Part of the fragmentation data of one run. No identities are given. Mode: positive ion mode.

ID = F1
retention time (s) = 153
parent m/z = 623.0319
127.0598|6
155.0583|7
171.0540|7
289.9307|7
331.9431|12
351.9522|7
373.9574|5
393.9631|20
413.9714|13
415.9663|12
455.9825|20
457.9781|5
475.9888|20
477.9852|38
540.0037|100
541.0050|10
558.0154|33
623.0321|96
//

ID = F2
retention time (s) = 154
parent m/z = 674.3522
70.0302|3
143.0930|3
147.0520|13
171.0907|3
227.0856|4
233.1119|13
234.1153|2
244.1137|100
245.1167|13
261.1088|8
268.1518|5
407.1864|4
504.2418|16
505.2453|5
//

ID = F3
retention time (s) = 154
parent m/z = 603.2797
70.0299|17
127.0599|26
129.0760|12
130.0240|13
143.0566|8
147.0520|60
155.0585|27
171.0544|36
183.1287|100
184.1328|11
211.1257|49
219.0623|29
247.0590|22
260.1465|28
344.1163|20
357.2040|74
358.2070|17
472.2140|14
//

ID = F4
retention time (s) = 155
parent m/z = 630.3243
70.0302|10
129.0762|12
147.0523|19
169.1118|16
183.1284|17
197.1093|28
211.1260|18
217.1010|44
244.1135|100
245.1159|17
294.1685|12
312.1805|30
318.1548|21
411.2540|37
412.2569|10
627.3707|23
628.3745|11
630.3255|23
//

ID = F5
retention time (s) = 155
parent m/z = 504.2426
70.0300|52
86.0274|31
86.0638|50
115.0586|43
120.0533|38
127.0600|72
129.0758|86
132.0387|24
136.0511|20
143.0565|39
143.0936|22
147.0514|31
155.0578|100
171.0536|55
189.0659|25
226.1032|25
244.1132|61
245.1149|23
//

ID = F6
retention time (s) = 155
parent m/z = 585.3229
70.0303|15
101.0409|13
115.0583|13
148.0363|17
166.0643|14
169.1112|22
171.0545|14
197.1092|30
198.1051|22
226.1015|100
227.1042|14
325.1765|26
339.1933|29
371.1847|16
438.2656|13
486.2523|52
487.2543|14
585.3224|42
//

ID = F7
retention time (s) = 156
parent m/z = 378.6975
70.0299|29
84.0485|25
110.0423|78
120.0527|25
127.0595|58
129.0756|74
155.0581|62
166.0387|36
176.0969|12
209.0741|20
223.1376|17
224.1563|14
226.1006|17
234.1060|20
235.1023|18
251.1349|39
263.1241|100
264.1278|18
//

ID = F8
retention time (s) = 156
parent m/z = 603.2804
70.0299|24
86.0275|20
115.0581|15
127.0603|22
129.0755|21
143.0567|14
147.0523|55
155.0587|25
171.0547|46
183.1286|100
189.0666|14
211.1260|40
219.0624|31
247.0589|22
260.1452|23
344.1180|22
357.2040|63
358.2075|13
//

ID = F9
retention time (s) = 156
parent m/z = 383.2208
70.0302|20
86.0641|10
110.0413|5
116.0418|8
120.0530|5
127.0600|100
128.0636|7
129.0763|5
136.0503|5
155.0577|94
156.0608|9
169.1115|7
183.1290|6
211.1261|3
215.1212|29
240.1551|8
268.1515|5
272.1461|7
//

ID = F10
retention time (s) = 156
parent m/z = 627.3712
70.0300|37
86.0636|33
127.0602|43
129.0752|51
143.0566|37
155.0584|47
169.1113|47
171.0545|71
183.1290|30
197.1084|62
211.1247|41
217.1009|86
244.1136|100
312.1793|50
318.1553|45
411.2528|66
624.0339|85
627.3679|41
//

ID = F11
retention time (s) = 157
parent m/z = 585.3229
70.0304|20
101.0410|14
115.0587|15
127.0605|16
155.0577|18
169.1113|24
171.0544|25
189.0663|15
197.1089|32
198.1061|22
226.1017|100
227.1033|14
325.1758|28
339.1926|24
371.1836|18
486.2509|48
487.2534|16
585.3212|38
//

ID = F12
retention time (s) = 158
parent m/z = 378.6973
70.0304|22
84.0480|25
110.0422|67
120.0532|21
129.0756|74
155.0578|11
166.0392|42
176.0969|11
221.1217|11
223.1378|22
226.1011|15
234.1078|23
235.1031|12
244.1126|13
251.1348|40
263.1246|100
264.1276|19
339.1917|12
//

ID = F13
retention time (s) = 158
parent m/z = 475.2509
70.0299|34
86.0273|15
86.0639|24
116.0420|27
129.0760|21
136.0498|68
169.1113|55
171.0903|11
189.0667|65
197.1086|65
198.1133|11
233.1118|100
234.1155|20
261.1079|51
279.1205|35
360.1805|11
376.1781|19
475.2491|12
//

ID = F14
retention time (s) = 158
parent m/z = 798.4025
70.0304|24
127.0600|35
129.0764|21
155.0584|56
171.0536|30
183.1276|17
189.0660|24
226.1017|18
229.1013|19
244.1123|21
383.1842|25
440.2076|29
539.2787|34
639.3452|19
649.3281|20
667.3443|58
668.3462|21
798.4029|100
//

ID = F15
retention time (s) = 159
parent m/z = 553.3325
70.0301|7
86.0640|2
130.0233|5
147.0520|24
169.1111|5
183.1285|19
184.1311|2
197.1091|3
211.1257|26
212.1288|4
227.0856|7
244.1134|100
245.1159|15
292.1888|3
310.2002|4
343.1873|3
553.3321|8
//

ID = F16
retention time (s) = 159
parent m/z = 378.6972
70.0304|26
84.0482|34
110.0424|74
120.0530|24
129.0754|90
166.0388|37
176.0973|13
198.1051|9
209.0761|11
223.1367|17
226.1013|20
234.1070|30
235.1033|14
244.1148|18
251.1347|39
263.1243|100
264.1291|16
339.1937|13
//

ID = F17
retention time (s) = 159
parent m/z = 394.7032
84.0115|39
86.0638|69
102.0248|54
112.0577|20
130.0242|19
132.0757|71
197.1090|51
199.0885|16
227.0862|20
241.1135|84
243.1180|53
258.1403|29
269.1101|52
286.1378|100
354.2036|15
371.2314|94
372.2330|23
382.2017|14
//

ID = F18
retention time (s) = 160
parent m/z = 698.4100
70.0300|8
171.0908|11
183.1284|47
199.0881|10
211.1259|56
215.1210|9
217.1005|68
218.1037|9
268.1518|24
294.1687|23
312.1808|100
313.1835|20
318.1547|45
319.1577|8
383.2213|16
482.2934|23
528.2999|49
529.3028|15
//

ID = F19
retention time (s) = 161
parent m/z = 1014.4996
245.0801|7
358.1712|5
549.2670|3
582.3201|5
613.2642|6
646.3229|14
647.3304|4
662.3521|3
726.3508|10
727.3546|4
818.4473|4
882.4400|8
883.4506|4
950.4999|12
951.4963|6
997.4740|7
998.4794|3
1014.4984|100
//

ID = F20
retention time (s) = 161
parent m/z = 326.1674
70.0299|7
84.0481|7
103.0242|8
116.0426|18
120.0532|100
121.0564|8
129.0756|47
130.0789|3
136.0501|16
226.1375|24
227.1402|3
247.1287|3
274.1410|4
279.1211|11
292.1531|4
320.1496|8
//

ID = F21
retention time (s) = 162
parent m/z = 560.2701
70.0299|10
120.0528|15
129.0756|3
141.0772|26
142.0794|3
155.0582|3
169.0749|38
170.0781|5
171.0555|3
190.1027|3
217.1154|8
245.0975|100
246.1012|16
298.1432|4
316.1541|8
341.1726|3
392.1748|10
560.2697|9
//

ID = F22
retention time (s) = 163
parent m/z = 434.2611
70.0301|14
84.0480|8
120.0528|20
129.0759|23
130.0234|10
147.0518|36
169.1111|16
181.0759|8
197.1077|9
216.1163|13
227.0859|13
244.1133|100
245.1163|13
297.1795|10
315.1906|10
369.2391|11
412.2488|8
428.2591|17
//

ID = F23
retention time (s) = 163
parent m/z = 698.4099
70.0298|34
86.0281|24
120.0528|25
127.0596|52
129.0759|39
155.0578|97
171.0540|61
183.1283|47
189.0670|50
211.1254|42
217.1019|57
226.1012|76
244.1142|24
268.1510|25
312.1797|100
318.1533|32
486.2516|37
528.2987|40
//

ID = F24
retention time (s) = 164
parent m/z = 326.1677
70.0300|6
84.0478|7
103.0242|9
116.0424|19
120.0531|100
121.0565|7
129.0757|46
130.0786|3
136.0502|15
226.1375|22
227.1401|2
247.1267|3
274.1410|4
279.1203|9
292.1531|3
320.1494|8
//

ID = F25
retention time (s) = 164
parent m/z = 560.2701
70.0299|12
86.0637|5
115.0586|5
120.0528|18
127.0600|5
129.0755|9
141.0768|27
155.0575|9
169.0751|36
170.0784|5
171.0541|7
189.0668|5
217.1158|7
245.0979|100
246.1009|15
316.1527|8
392.1738|7
560.2689|8
//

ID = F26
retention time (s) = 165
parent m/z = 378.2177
70.0303|27
84.0479|9
120.0532|100
121.0567|10
127.0600|19
129.0759|21
147.0883|24
155.0580|67
183.1284|40
217.1156|16
226.1387|18
240.1548|16
244.1499|96
245.1532|14
252.1185|17
304.6790|17
337.2136|37
365.2099|17
//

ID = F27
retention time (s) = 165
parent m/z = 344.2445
69.0350|3
70.0301|5
86.0640|100
87.0674|8
129.0764|2
185.1429|2
199.1607|33
200.1655|4
227.1587|3
229.1378|15
231.1536|11
//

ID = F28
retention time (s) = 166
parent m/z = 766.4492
127.0592|12
129.0759|52
155.0582|25
169.1121|26
171.0550|12
197.1087|26
226.1020|11
229.1009|14
268.1517|21
399.2538|38
465.2392|13
536.3156|11
564.3148|26
568.3084|11
635.3511|13
763.4469|26
764.4356|47
766.4475|100
//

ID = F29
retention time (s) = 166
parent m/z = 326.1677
70.0302|41
72.0465|19
86.0640|30
115.0583|18
116.0422|25
120.0530|99
129.0756|52
130.0227|14
136.0516|17
147.0513|46
169.1107|44
183.1298|18
185.1454|30
197.1098|16
213.1404|26
226.1385|16
227.0877|23
244.1119|100
//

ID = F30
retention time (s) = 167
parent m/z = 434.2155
70.0302|22
84.0482|14
110.0423|57
120.0533|16
129.0758|49
166.0389|11
176.0969|12
207.1304|8
217.1157|8
223.1379|7
226.1020|12
251.1357|13
263.1243|100
264.1274|20
289.1460|9
337.1400|10
355.1525|11
434.2152|14
//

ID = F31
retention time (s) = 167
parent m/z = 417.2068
70.0301|13
86.0276|3
116.0427|14
120.0531|21
121.0574|3
127.0599|100
128.0629|9
129.0749|2
155.0578|97
156.0611|12
171.0550|3
217.1164|5
263.1239|4
274.1405|5
302.1411|6
303.1430|2
//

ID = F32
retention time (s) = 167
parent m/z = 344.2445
69.0344|6
70.0308|9
84.0486|7
86.0642|100
87.0667|11
110.0408|6
120.0532|9
129.0744|9
130.0398|4
183.1271|4
199.1617|26
200.1638|4
205.0914|3
214.0977|5
227.1586|3
229.1378|22
230.1337|4
231.1523|13
//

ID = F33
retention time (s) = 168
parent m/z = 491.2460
70.0301|21
72.0462|5
116.0424|5
120.0529|7
136.0505|7
159.0685|17
166.0638|9
181.0759|7
183.1282|10
201.1040|18
209.0733|5
211.1252|8
229.1014|6
233.1113|9
261.1084|4
263.1246|100
264.1277|22
279.1204|5
//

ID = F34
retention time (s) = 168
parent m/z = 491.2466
70.0300|29
102.0248|7
116.0424|9
120.0532|8
136.0498|14
159.0684|22
166.0636|10
181.0759|7
183.1283|17
201.1044|21
211.1256|14
229.1015|7
233.1119|19
245.1130|9
261.1084|9
263.1244|100
264.1270|22
279.1200|7
//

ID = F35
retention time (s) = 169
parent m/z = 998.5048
229.0840|6
342.1745|5
369.1677|3
399.1963|3
402.2292|3
498.2717|3
521.2689|4
597.2698|9
630.3281|15
631.3311|4
682.3608|4
710.3566|20
711.3605|6
767.3773|4
866.4484|12
867.4514|6
981.4780|6
998.5037|100
//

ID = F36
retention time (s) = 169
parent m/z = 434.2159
70.0297|31
84.0480|13
110.0424|52
116.0416|10
120.0539|26
129.0754|55
141.0764|23
143.0925|10
169.0753|26
176.0957|12
217.1166|13
226.1007|13
235.1047|10
244.1134|10
251.1353|12
263.1241|100
264.1262|19
434.2209|10
//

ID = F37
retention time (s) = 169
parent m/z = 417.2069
70.0299|17
84.0110|2
84.0482|3
86.0634|3
110.0425|5
115.0580|2
116.0425|17
120.0531|26
121.0565|3
127.0598|100
128.0625|9
129.0763|5
155.0577|97
156.0610|13
217.1160|5
263.1247|7
274.1408|4
302.1365|7
//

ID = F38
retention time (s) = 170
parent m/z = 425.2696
70.0302|50
86.0642|15
116.0424|31
120.0532|16
155.0581|42
169.1115|97
170.1145|14
183.1286|99
184.1317|13
197.1089|48
211.1259|100
212.1287|15
215.1209|20
217.1159|27
244.1497|20
252.1185|14
310.2009|15
337.2130|20
//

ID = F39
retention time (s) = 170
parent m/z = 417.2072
70.0302|22
84.0477|4
86.0641|8
110.0428|7
116.0426|16
120.0532|22
121.0560|3
127.0598|100
128.0628|9
129.0754|8
155.0579|91
156.0593|10
173.1056|4
199.1241|4
217.1165|4
263.1251|10
274.1408|4
302.1369|7
//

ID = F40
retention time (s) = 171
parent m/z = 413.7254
70.0303|15
86.0645|9
110.0420|8
116.0426|37
120.0526|26
127.0599|66
129.0756|10
143.0945|7
155.0578|100
183.1297|7
190.1020|8
217.0661|6
263.1244|14
274.1422|9
302.1366|14
314.1943|6
342.1910|8
410.2435|7
//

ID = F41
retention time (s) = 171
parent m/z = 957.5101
189.0664|4
217.1007|8
226.1017|18
314.1598|100
315.1631|17
323.1604|5
406.2023|7
408.2507|4
434.1979|26
435.2012|7
436.2490|11
512.2673|5
524.3057|8
531.2538|13
532.2562|4
616.3441|9
644.3398|19
645.3450|6
//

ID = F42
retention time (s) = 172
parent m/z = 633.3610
70.0301|14
86.0641|21
182.0603|16
183.1287|97
211.1259|100
212.1287|14
242.1338|22
247.0924|18
292.1170|75
293.1021|68
310.1282|59
324.2178|16
339.1934|52
340.1944|14
452.2817|24
520.2741|45
521.2763|18
633.3608|76
//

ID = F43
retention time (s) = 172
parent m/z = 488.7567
70.0300|7
116.0427|16
120.0534|9
129.0755|5
136.0503|16
169.1117|3
197.1089|3
217.1161|3
226.1380|7
227.0860|13
229.1379|100
230.1410|8
235.1281|13
244.1134|8
263.1248|3
326.1613|4
373.2152|4
389.2107|3
//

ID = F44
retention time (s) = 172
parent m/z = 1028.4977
171.0547|8
183.1292|12
211.1259|9
212.0850|28
309.1442|13
413.1982|9
414.1955|10
422.2342|30
484.2369|8
502.2476|100
503.2519|22
527.2438|12
713.3483|87
714.3529|29
715.3546|12
737.3856|23
738.3928|8
1028.4971|75
//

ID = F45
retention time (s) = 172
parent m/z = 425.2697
70.0302|59
86.0633|21
110.0423|27
116.0419|24
120.0533|44
127.0595|19
129.0752|27
130.9747|27
136.0503|33
148.9880|22
155.0589|50
169.1114|78
183.1286|100
184.1315|20
197.1081|41
211.1257|67
217.1157|31
263.1244|31
//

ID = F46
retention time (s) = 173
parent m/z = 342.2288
70.0300|40
72.0462|8
84.0473|9
86.0643|37
110.0436|5
120.0521|15
129.0747|10
132.0757|5
183.0920|8
183.1283|18
184.0948|5
185.0516|11
185.1451|8
213.0497|6
215.1188|8
229.1373|100
230.1406|7
243.1156|11
//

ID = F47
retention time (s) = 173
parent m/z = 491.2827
70.0301|19
116.0422|10
120.0532|10
129.0756|8
136.0502|50
137.0540|5
147.0522|4
169.1111|4
183.1283|4
217.1154|3
226.1377|6
227.0857|8
229.1378|100
230.1409|17
235.1279|16
236.1305|3
244.1136|7
245.1129|8
//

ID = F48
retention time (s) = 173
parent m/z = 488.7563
70.0302|8
116.0424|5
120.0533|4
129.0760|2
136.0499|17
147.0523|2
183.1283|2
197.1092|3
227.0859|4
229.1378|100
230.1411|8
235.1277|14
244.1134|6
245.1127|9
263.1247|3
//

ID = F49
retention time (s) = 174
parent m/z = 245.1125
70.0299|15
98.0292|28
103.0242|9
111.9981|4
120.0531|95
121.0565|7
125.0442|3
126.0509|3
131.0224|4
137.0450|3
148.0518|3
153.0421|14
154.0501|100
155.0529|6
172.0900|16
217.1151|7
245.1124|11
//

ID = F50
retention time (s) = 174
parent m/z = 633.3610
70.0305|38
86.0637|57
120.0527|65
129.0758|37
132.0391|34
155.0577|37
171.0541|53
177.0807|43
183.1283|100
189.0675|60
211.1252|100
292.1165|54
293.1014|54
310.1285|43
339.1974|42
476.2460|29
520.2766|30
633.3575|41
//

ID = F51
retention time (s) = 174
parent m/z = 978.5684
129.0757|7
155.0578|6
189.0672|10
244.1134|46
245.1156|6
426.2257|9
440.2435|21
441.2460|6
539.3145|15
622.3577|6
707.4499|6
735.4438|31
736.4394|9
753.4136|9
975.4823|6
976.5220|11
976.5623|12
978.5668|100
//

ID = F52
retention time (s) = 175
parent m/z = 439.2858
70.0301|26
84.0483|4
86.0641|10
98.0294|8
126.0279|9
129.0756|11
136.0501|3
169.1114|15
183.1284|21
195.0927|7
197.1090|9
211.1256|12
229.1378|100
230.1409|14
263.1244|11
326.1617|7
326.1966|61
327.1998|13
//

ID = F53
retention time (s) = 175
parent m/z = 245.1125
70.0300|14
91.0224|2
98.0293|23
103.0243|9
120.0531|100
121.0565|7
125.0433|2
126.0518|4
131.0234|3
137.0453|3
148.0509|3
153.0422|15
154.0500|99
155.0528|6
172.0899|18
217.1160|6
245.1128|10
//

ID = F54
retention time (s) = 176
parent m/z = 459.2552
70.0301|23
98.0294|8
120.0525|8
126.0275|5
127.0608|6
129.0759|9
155.0576|6
169.1113|30
183.1279|7
197.1091|25
217.1162|5
251.1215|8
263.1246|100
264.1274|17
348.1797|30
349.1825|5
360.1827|65
361.1860|17
//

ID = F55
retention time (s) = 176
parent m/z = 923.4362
189.0672|29
212.0858|49
244.1127|17
247.0966|17
312.1802|27
444.2388|100
445.2447|18
482.2942|25
545.2914|19
568.3045|20
755.4314|77
756.4338|24
765.8638|48
766.3625|34
793.4839|16
920.5234|54
921.4918|29
923.4331|46
//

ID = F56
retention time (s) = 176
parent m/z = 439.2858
70.0301|26
84.0476|4
86.0641|11
98.0294|9
126.0278|9
129.0756|10
169.1113|9
183.1284|20
184.1313|3
195.0930|5
197.1094|5
211.1258|13
226.1371|3
229.1378|100
230.1414|15
263.1245|6
326.1965|61
327.1996|13
//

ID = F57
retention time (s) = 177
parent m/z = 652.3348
70.0303|9
86.0636|3
136.0499|21
183.1283|24
184.1315|3
211.1255|37
212.1284|6
233.1116|14
261.1089|10
279.1204|100
280.1231|19
356.1877|3
374.1987|15
375.2032|3
442.1914|13
443.1941|4
539.2491|4
652.3336|20
//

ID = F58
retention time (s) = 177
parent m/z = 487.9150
70.0301|40
84.0479|40
116.0423|100
120.0527|42
129.0753|68
136.0506|28
169.1115|71
183.1274|20
197.1092|53
217.1159|37
225.1069|32
226.1375|56
227.0841|41
229.1374|22
245.1118|20
263.1247|63
326.1632|20
389.2087|23
//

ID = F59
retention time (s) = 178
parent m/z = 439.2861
70.0301|30
86.0639|12
98.0292|9
116.0422|6
120.0530|4
126.0279|9
129.0756|12
136.0493|4
183.1283|42
184.1317|5
195.0932|5
211.1257|25
217.1157|5
226.1374|9
229.1378|100
230.1416|16
326.1966|59
327.2001|14
//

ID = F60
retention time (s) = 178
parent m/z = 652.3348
70.0301|13
86.0639|6
120.0527|7
129.0759|5
136.0501|21
155.0579|4
171.0545|5
183.1281|26
211.1258|35
212.1292|6
233.1119|14
261.1083|10
279.1202|100
280.1241|18
356.1864|5
374.1978|12
442.1926|11
652.3320|16
//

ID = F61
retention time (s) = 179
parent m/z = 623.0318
269.9233|4
289.9302|7
290.9150|4
329.9472|4
331.9420|10
351.9507|8
353.9468|5
393.9630|23
413.9707|15
415.9659|13
455.9819|19
457.9789|5
475.9892|22
477.9855|41
540.0034|100
541.0044|10
558.0149|32
623.0317|91
//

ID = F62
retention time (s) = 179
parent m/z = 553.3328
70.0297|7
86.0637|7
110.0434|4
120.0544|4
126.0276|4
129.0760|6
155.0577|4
155.0949|7
183.0933|4
183.1279|4
195.0937|4
200.1202|28
228.1166|9
229.1380|82
230.1415|12
325.1755|3
326.1964|100
327.2000|21
//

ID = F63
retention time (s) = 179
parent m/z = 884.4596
127.0604|9
155.0591|14
171.0550|13
189.0674|23
229.0843|20
240.1193|11
244.1123|14
342.1752|15
482.2554|9
516.2836|25
521.2683|11
597.2718|17
682.3657|11
710.3577|31
711.3569|12
881.4567|9
882.4692|9
884.4572|100
//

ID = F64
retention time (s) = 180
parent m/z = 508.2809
70.0302|28
120.0533|27
129.0757|15
136.0500|88
147.0883|21
155.0582|41
183.1287|39
217.1157|76
226.1378|19
233.1119|37
244.1498|100
245.1130|30
252.1195|29
261.1088|37
337.2136|82
338.2166|18
365.2096|51
426.7464|16
//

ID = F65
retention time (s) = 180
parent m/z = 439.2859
70.0301|21
86.0640|12
98.0292|5
116.0424|14
120.0533|3
126.0281|6
129.0755|4
183.1284|100
184.1316|15
211.1256|74
212.1289|10
226.1385|4
229.1378|83
230.1413|12
324.2169|8
326.1970|30
327.2000|7
439.2865|4
//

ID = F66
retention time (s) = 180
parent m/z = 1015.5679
155.0578|3
183.1286|3
189.0668|4
244.1141|3
244.1509|5
261.1117|4
337.2138|7
365.2093|10
608.3746|20
609.3805|6
640.3693|3
744.4133|3
755.4511|4
772.4059|6
997.5535|2
1012.5283|3
1013.5397|3
1015.5681|100
//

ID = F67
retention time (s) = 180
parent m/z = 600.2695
70.0300|19
86.0637|36
102.0248|56
120.0534|17
129.0760|28
136.0496|19
150.0343|33
171.0547|23
181.0759|57
197.1086|83
209.0740|66
215.1210|50
226.1364|17
263.1265|27
310.1278|17
338.1252|100
339.1306|16
423.2164|37
//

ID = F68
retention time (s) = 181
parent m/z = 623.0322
289.9301|7
290.9165|4
329.9494|4
331.9448|12
351.9516|10
353.9464|4
393.9621|23
413.9704|15
415.9660|13
455.9836|19
457.9779|8
475.9897|23
477.9856|35
491.2085|4
540.0034|100
541.0058|9
558.0143|32
623.0314|97
//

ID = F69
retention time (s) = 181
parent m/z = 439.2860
70.0302|27
86.0642|13
98.0294|5
116.0424|16
126.0281|4
183.1284|100
184.1315|14
211.1257|74
212.1291|11
229.1378|74
230.1408|11
324.2172|8
326.1968|14
327.1999|4
439.2852|4
//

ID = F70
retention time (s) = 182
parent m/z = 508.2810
70.0302|20
120.0528|17
136.0500|63
155.0579|23
183.1288|23
217.1158|39
226.1380|13
229.1378|100
230.1407|19
233.1120|19
244.1497|50
245.1127|18
249.1439|13
252.1197|14
261.1088|19
337.2134|42
338.2162|10
365.2094|27
//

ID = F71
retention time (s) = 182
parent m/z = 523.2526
70.0303|36
116.0427|32
120.0531|57
129.0760|12
136.0498|97
155.0581|22
183.1277|17
215.1197|18
217.1154|100
218.1201|13
233.1118|72
234.1149|13
245.1133|47
261.1091|64
262.1116|17
263.1238|46
360.1808|14
408.1838|17
//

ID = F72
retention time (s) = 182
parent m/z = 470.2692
70.0303|38
86.0638|50
116.0421|100
120.0526|25
127.0599|20
129.0757|23
143.0934|19
155.0582|42
169.1109|25
183.1290|47
211.1253|31
240.1430|22
263.1248|96
268.1515|19
313.6816|39
360.1830|96
385.2129|28
410.2436|26
//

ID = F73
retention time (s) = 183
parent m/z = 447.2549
70.0302|34
86.0641|21
120.0534|11
141.0770|100
142.0801|9
166.0637|12
169.0745|95
170.0771|10
183.1281|88
184.1313|15
211.1256|33
229.1376|5
279.1570|19
280.1613|5
282.1666|9
376.2138|24
377.2160|7
447.2574|5
//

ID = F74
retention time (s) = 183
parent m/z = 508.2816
70.0301|19
86.0638|14
120.0531|16
136.0501|36
155.0576|24
156.1149|9
183.1281|20
217.1159|19
229.1374|100
230.1409|17
233.1124|15
244.1495|25
245.1122|9
249.1443|12
261.1091|16
326.1962|12
337.2136|24
365.2091|18
//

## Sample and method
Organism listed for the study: Skin microbe isolates
MS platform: impact HD
Sample: extract: SPE HLB, 100% MeOH elution; medium: TSB; setting: human skin isolate; material: culture extract of skin isolate
Project: Human Skin Microbiome Isolates
Tags: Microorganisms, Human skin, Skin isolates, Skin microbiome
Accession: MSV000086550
